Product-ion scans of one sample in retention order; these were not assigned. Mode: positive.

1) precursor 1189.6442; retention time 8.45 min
| M/Z | Abund |
| ---: | ---: |
| 1189.635 | 100.0 |
| 1187.620 | 47.4 |
| 1186.608 | 5.0 |
| 1185.605 | 2.4 |
| 487.191 | 1.9 |

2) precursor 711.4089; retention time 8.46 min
| M/Z | Abund |
| ---: | ---: |
| 446.224 | 100.0 |
| 608.328 | 99.9 |
| 373.197 | 54.1 |
| 329.171 | 44.6 |
| 609.332 | 36.9 |
| 316.162 | 35.8 |
| 447.229 | 28.8 |
| 286.152 | 27.0 |
| 211.093 | 26.7 |
| 711.404 | 25.7 |
| 345.165 | 25.4 |
| 272.137 | 23.2 |
| 625.330 | 22.1 |
| 709.515 | 19.7 |
| 331.149 | 18.9 |
| 214.132 | 18.8 |
| 381.311 | 15.3 |
| 404.177 | 15.1 |

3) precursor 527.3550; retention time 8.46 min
| M/Z | Abund |
| ---: | ---: |
| 525.336 | 100.0 |
| 527.349 | 93.0 |
| 525.423 | 26.8 |
| 507.413 | 17.8 |
| 524.578 | 16.2 |
| 525.281 | 13.2 |
| 287.108 | 9.9 |
| 508.417 | 9.6 |
| 525.581 | 8.5 |
| 509.398 | 7.5 |
| 509.343 | 6.5 |
| 271.128 | 6.2 |
| 188.030 | 6.2 |
| 268.299 | 5.8 |
| 296.328 | 5.3 |
| 455.296 | 5.2 |
| 171.014 | 5.0 |
| 524.361 | 4.8 |

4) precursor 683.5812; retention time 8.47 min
| M/Z | Abund |
| ---: | ---: |
| 353.283 | 100.0 |
| 354.285 | 25.4 |
| 368.284 | 17.2 |
| 359.279 | 11.5 |
| 368.786 | 7.6 |
| 359.781 | 6.2 |
| 355.284 | 5.6 |
| 391.303 | 5.2 |
| 171.013 | 5.0 |
| 369.285 | 3.8 |
| 643.582 | 3.5 |
| 350.274 | 3.2 |
| 137.008 | 2.7 |
| 360.281 | 2.6 |
| 153.003 | 2.0 |

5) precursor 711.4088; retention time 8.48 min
| M/Z | Abund |
| ---: | ---: |
| 608.328 | 100.0 |
| 446.225 | 84.1 |
| 373.196 | 43.5 |
| 316.163 | 38.8 |
| 609.331 | 35.2 |
| 329.171 | 34.4 |
| 709.515 | 34.0 |
| 711.404 | 32.6 |
| 211.092 | 26.7 |
| 286.152 | 25.9 |
| 381.307 | 25.0 |
| 345.167 | 22.9 |
| 447.229 | 22.2 |
| 272.136 | 21.5 |
| 709.143 | 20.3 |
| 214.132 | 20.2 |
| 287.122 | 19.3 |
| 331.150 | 19.0 |

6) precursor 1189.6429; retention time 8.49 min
| M/Z | Abund |
| ---: | ---: |
| 1189.636 | 100.0 |
| 1187.618 | 50.9 |
| 1186.604 | 5.9 |
| 1185.608 | 3.3 |
| 663.063 | 1.4 |
| 663.560 | 1.1 |

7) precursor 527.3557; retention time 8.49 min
| M/Z | Abund |
| ---: | ---: |
| 527.351 | 100.0 |
| 525.337 | 93.0 |
| 525.422 | 27.2 |
| 507.413 | 20.0 |
| 525.286 | 16.1 |
| 524.572 | 14.1 |
| 508.417 | 11.4 |
| 525.580 | 10.2 |
| 287.111 | 9.2 |
| 188.027 | 6.4 |
| 509.337 | 6.4 |
| 455.298 | 5.9 |
| 268.297 | 5.8 |
| 509.395 | 5.1 |
| 439.314 | 4.7 |
| 296.329 | 4.2 |
| 271.122 | 3.7 |
| 524.355 | 3.6 |

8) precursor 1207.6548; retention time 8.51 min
| M/Z | Abund |
| ---: | ---: |
| 1207.648 | 100.0 |
| 839.431 | 21.1 |
| 840.432 | 11.5 |
| 1205.626 | 10.2 |
| 391.206 | 9.9 |
| 841.435 | 4.3 |
| 811.438 | 2.7 |
| 735.455 | 2.7 |
| 392.208 | 2.3 |
| 812.439 | 2.0 |
| 501.208 | 1.3 |
| 837.408 | 1.2 |
| 736.456 | 1.2 |
| 813.447 | 1.1 |
| 737.474 | 1.1 |
| 838.411 | 1.1 |
| 731.514 | 1.1 |
| 730.499 | 1.0 |

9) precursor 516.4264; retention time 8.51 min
| M/Z | Abund |
| ---: | ---: |
| 368.284 | 100.0 |
| 359.279 | 77.8 |
| 368.785 | 68.9 |
| 513.368 | 49.9 |
| 242.144 | 45.4 |
| 514.375 | 40.0 |
| 221.148 | 36.8 |
| 171.013 | 31.2 |
| 359.781 | 30.2 |
| 350.273 | 28.1 |
| 233.141 | 21.0 |
| 369.284 | 20.8 |
| 153.002 | 19.8 |
| 212.145 | 17.2 |
| 360.280 | 17.2 |
| 137.007 | 15.8 |
| 350.774 | 14.7 |
| 224.132 | 11.5 |

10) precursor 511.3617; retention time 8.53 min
| M/Z | Abund |
| ---: | ---: |
| 511.357 | 100.0 |
| 508.579 | 51.8 |
| 509.583 | 27.3 |
| 368.284 | 20.2 |
| 359.280 | 11.7 |
| 221.146 | 8.7 |
| 242.144 | 8.4 |
| 368.783 | 5.2 |
| 233.142 | 4.5 |
| 359.781 | 4.5 |
| 509.342 | 3.7 |
| 251.151 | 3.1 |
| 350.274 | 2.9 |
| 509.253 | 2.8 |
| 97.102 | 2.5 |
| 139.040 | 2.5 |
| 171.011 | 2.5 |
| 206.122 | 2.3 |

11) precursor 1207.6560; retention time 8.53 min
| M/Z | Abund |
| ---: | ---: |
| 1207.647 | 100.0 |
| 1205.630 | 8.5 |
| 839.431 | 2.4 |
| 735.455 | 1.6 |
| 840.439 | 1.3 |
| 391.204 | 1.0 |
| 736.461 | 0.8 |
| 737.466 | 0.8 |
| 731.510 | 0.7 |
| 729.500 | 0.6 |

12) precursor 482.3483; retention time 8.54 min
| M/Z | Abund |
| ---: | ---: |
| 480.548 | 100.0 |
| 366.335 | 72.4 |
| 139.038 | 54.4 |
| 125.058 | 33.1 |
| 410.325 | 24.0 |
| 242.285 | 21.2 |
| 171.013 | 20.4 |
| 97.064 | 20.3 |
| 482.347 | 17.7 |
| 254.282 | 17.5 |
| 367.338 | 13.7 |
| 153.002 | 10.5 |
| 411.330 | 9.9 |
| 239.113 | 8.7 |
| 467.336 | 8.2 |
| 111.043 | 7.0 |
| 137.006 | 6.8 |
| 243.285 | 6.3 |

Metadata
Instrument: maXis
Run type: blank
